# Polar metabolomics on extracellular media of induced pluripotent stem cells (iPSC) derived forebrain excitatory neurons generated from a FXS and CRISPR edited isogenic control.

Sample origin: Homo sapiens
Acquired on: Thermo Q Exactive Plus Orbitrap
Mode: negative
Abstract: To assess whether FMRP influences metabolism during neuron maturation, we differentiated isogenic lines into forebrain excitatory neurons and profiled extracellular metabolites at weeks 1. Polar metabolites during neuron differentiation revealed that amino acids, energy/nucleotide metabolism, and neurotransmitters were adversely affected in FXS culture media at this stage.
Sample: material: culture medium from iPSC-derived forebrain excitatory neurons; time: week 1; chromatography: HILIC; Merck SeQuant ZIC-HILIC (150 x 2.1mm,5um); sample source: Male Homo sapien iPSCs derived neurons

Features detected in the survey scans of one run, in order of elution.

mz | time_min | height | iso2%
224.057 | 6.02 | 4.0e4 | -
254.116 | 6.02 | 3.8e4 | -
233.057 | 6.02 | 3.8e4 | -
110.071 | 6.02 | 3.8e4 | -
155.045 | 6.02 | 3.7e4 | -
256.095 | 6.02 | 3.5e4 | -
252.089 | 6.02 | 3.4e4 | -
283.096 | 6.02 | 3.3e4 | -
265.084 | 6.02 | 3.3e4 | -
283.131 | 6.02 | 3.1e4 | -
416.098 | 6.03 | 8.2e4 | -
295.050 | 6.03 | 3.1e4 | -
365.136 | 6.05 | 2.2e5 | 3
144.045 | 6.05 | 2.1e5 | -
538.206 | 6.05 | 1.4e5 | -
138.091 | 6.05 | 6.3e4 | -
245.093 | 6.05 | 5.2e4 | -
124.990 | 6.05 | 4.3e4 | -
288.060 | 6.05 | 4.1e4 | -
259.040 | 6.05 | 4.1e4 | -
377.048 | 6.05 | 4.1e4 | -
216.124 | 6.05 | 3.8e4 | -
151.070 | 6.05 | 3.5e4 | -
175.098 | 6.05 | 3.3e4 | -
93.045 | 6.07 | 2.8e5 | -
341.120 | 6.07 | 2.0e5 | -
265.057 | 6.07 | 8.7e4 | -
363.102 | 6.07 | 8.6e4 | -
504.198 | 6.07 | 5.4e4 | -
96.081 | 6.07 | 4.9e4 | -
180.102 | 6.07 | 3.8e4 | -
130.050 | 6.07 | 3.3e4 | -
557.257 | 6.07 | 9.7e4 | -
234.135 | 6.09 | 2.1e5 | -
226.068 | 6.09 | 4.4e4 | -
90.026 | 6.12 | 5.4e4 | -
280.130 | 6.12 | 4.2e4 | -
72.008 | 6.14 | 3.8e4 | -
125.071 | 6.14 | 3.4e4 | -
182.056 | 6.17 | 5.4e4 | -
300.107 | 6.17 | 4.9e4 | -
331.029 | 6.17 | 3.7e4 | -
107.060 | 6.17 | 3.6e4 | -
127.014 | 6.17 | 3.2e4 | -
103.039 | 6.17 | 3.2e4 | -
87.044 | 6.19 | 2.8e5 | -
174.055 | 6.19 | 5.8e4 | -
195.067 | 6.19 | 5.2e4 | -
122.054 | 6.19 | 4.4e4 | -
135.038 | 6.19 | 4.3e4 | -
99.007 | 6.19 | 4.1e4 | -
181.051 | 6.19 | 4.1e4 | -
160.040 | 6.19 | 3.5e4 | -
148.070 | 6.19 | 3.4e4 | -
237.104 | 6.19 | 6.4e4 | -
299.066 | 6.19 | 5.9e4 | -
305.032 | 6.21 | 5.4e4 | -
94.971 | 6.21 | 4.2e4 | -
155.045 | 6.21 | 4.2e4 | -
124.039 | 6.21 | 3.9e4 | -
176.065 | 6.21 | 3.4e4 | -
131.060 | 6.21 | 3.4e4 | -
263.077 | 6.24 | 8.4e4 | -
214.109 | 6.24 | 6.0e4 | -
121.059 | 6.24 | 4.9e4 | -
199.081 | 6.24 | 4.9e4 | -
96.044 | 6.24 | 4.7e4 | -
84.027 | 6.24 | 4.5e4 | -
141.030 | 6.24 | 4.3e4 | -
120.995 | 6.24 | 4.2e4 | -
175.024 | 6.24 | 4.2e4 | -
189.089 | 6.24 | 3.5e4 | -
190.081 | 6.24 | 3.5e4 | -
216.052 | 6.24 | 3.3e4 | -
168.077 | 6.24 | 3.2e4 | -
89.013 | 6.26 | 1.7e5 | -
117.020 | 6.26 | 1.7e5 | -
127.050 | 6.26 | 8.6e4 | -
172.070 | 6.26 | 8.5e4 | -
108.032 | 6.26 | 7.5e4 | -
108.044 | 6.26 | 6.6e4 | -
84.019 | 6.26 | 5.2e4 | -
168.049 | 6.26 | 5.0e4 | -
207.088 | 6.26 | 5.0e4 | -
192.077 | 6.26 | 5.0e4 | -
189.041 | 6.26 | 4.8e4 | -
168.041 | 6.26 | 4.2e4 | -
197.058 | 6.26 | 4.1e4 | -
220.084 | 6.26 | 4.1e4 | -
222.915 | 6.26 | 3.6e4 | -
151.070 | 6.26 | 3.3e4 | -
217.084 | 6.26 | 3.2e4 | -
215.105 | 6.26 | 3.1e4 | -
281.108 | 6.29 | 1.1e5 | -
215.067 | 6.29 | 8.6e4 | -
228.932 | 6.29 | 8.2e4 | -
190.062 | 6.29 | 6.1e4 | -
180.957 | 6.29 | 5.3e4 | -
243.062 | 6.29 | 5.0e4 | -
174.954 | 6.29 | 4.4e4 | -
208.062 | 6.29 | 3.4e4 | -
163.070 | 6.29 | 3.2e4 | -
228.100 | 6.29 | 3.0e4 | -
77.968 | 6.29 | 2.9e4 | -
116.927 | 6.31 | 1.7e5 | -
468.129 | 6.31 | 6.5e4 | -
132.867 | 6.31 | 4.9e4 | -
136.039 | 6.31 | 4.1e4 | -
129.018 | 6.31 | 4.0e4 | -
203.013 | 6.31 | 3.7e4 | -
71.013 | 6.31 | 3.6e4 | -
175.080 | 6.31 | 3.5e4 | -
167.107 | 6.31 | 3.1e4 | -
162.959 | 6.34 | 1.3e5 | -
156.942 | 6.34 | 5.3e4 | -
115.003 | 6.34 | 4.9e4 | -
171.040 | 6.34 | 4.5e4 | -
240.871 | 6.34 | 4.4e4 | -
269.149 | 6.36 | 4.2e4 | -
194.905 | 6.38 | 6.8e4 | -
122.966 | 6.38 | 5.5e4 | -
217.072 | 6.41 | 2.2e5 | -
94.003 | 6.41 | 1.8e5 | -
76.003 | 6.41 | 1.5e5 | -
167.057 | 6.41 | 9.5e4 | -
104.024 | 6.41 | 9.3e4 | -
98.035 | 6.41 | 9.2e4 | -
115.014 | 6.41 | 8.6e4 | -
97.003 | 6.41 | 6.3e4 | -
72.992 | 6.41 | 3.8e4 | -
123.038 | 6.41 | 3.1e4 | -
254.047 | 6.41 | 3.1e4 | -
108.055 | 6.43 | 2.0e5 | -
117.020 | 6.43 | 1.8e5 | -
165.077 | 6.43 | 1.3e5 | -
110.043 | 6.43 | 1.2e5 | -
100.984 | 6.43 | 8.6e4 | -
221.154 | 6.43 | 8.5e4 | -
219.088 | 6.43 | 7.6e4 | -
94.040 | 6.43 | 7.2e4 | -
126.019 | 6.43 | 6.5e4 | -
112.050 | 6.43 | 6.5e4 | -
153.030 | 6.43 | 6.3e4 | -
123.030 | 6.43 | 5.6e4 | -
136.014 | 6.43 | 5.5e4 | -
178.073 | 6.43 | 5.1e4 | -
155.070 | 6.43 | 5.1e4 | -
195.067 | 6.43 | 5.0e4 | -
137.071 | 6.43 | 5.0e4 | -
199.098 | 6.43 | 4.7e4 | -
152.082 | 6.43 | 4.4e4 | -
155.045 | 6.43 | 4.3e4 | -
100.003 | 6.43 | 4.3e4 | -
168.077 | 6.43 | 4.2e4 | -
135.038 | 6.43 | 4.1e4 | -
94.971 | 6.43 | 4.0e4 | -
221.068 | 6.43 | 3.9e4 | -
180.041 | 6.43 | 3.9e4 | -
124.970 | 6.43 | 3.8e4 | -
153.066 | 6.43 | 3.8e4 | -
290.037 | 6.43 | 3.6e4 | -
233.104 | 6.43 | 3.2e4 | -
233.068 | 6.43 | 3.1e4 | -
154.946 | 6.46 | 1.9e5 | -
127.075 | 6.46 | 4.7e4 | -
297.153 | 6.46 | 4.7e4 | -
186.113 | 6.48 | 2.4e5 | -
235.121 | 6.48 | 2.3e5 | -
201.049 | 6.48 | 5.4e4 | -
231.100 | 6.48 | 5.0e4 | -
94.037 | 6.48 | 4.1e4 | -
160.070 | 6.48 | 4.0e4 | -
185.154 | 6.48 | 2.9e4 | -
468.129 | 6.48 | 1.4e5 | -
255.133 | 6.50 | 2.5e5 | -
116.063 | 6.50 | 1.5e5 | -
311.169 | 6.50 | 1.2e5 | -
116.057 | 6.50 | 9.1e4 | -
339.200 | 6.50 | 7.9e4 | -
149.054 | 6.50 | 6.7e4 | -
262.029 | 6.50 | 6.0e4 | -
229.072 | 6.50 | 5.2e4 | -
230.032 | 6.50 | 4.3e4 | -
168.041 | 6.50 | 3.9e4 | -
234.872 | 6.50 | 3.8e4 | -
181.051 | 6.50 | 3.4e4 | -
230.104 | 6.53 | 1.8e5 | -
140.071 | 6.53 | 1.1e5 | -
146.024 | 6.53 | 1.1e5 | -
289.071 | 6.53 | 9.3e4 | -
281.151 | 6.53 | 6.1e4 | -
190.039 | 6.53 | 6.1e4 | -
265.148 | 6.53 | 5.7e4 | -
173.957 | 6.53 | 4.9e4 | -
214.054 | 6.53 | 4.9e4 | -
211.097 | 6.53 | 4.5e4 | -
253.145 | 6.53 | 4.4e4 | -
237.871 | 6.53 | 4.1e4 | -
126.030 | 6.53 | 3.9e4 | -
72.008 | 6.53 | 3.9e4 | -
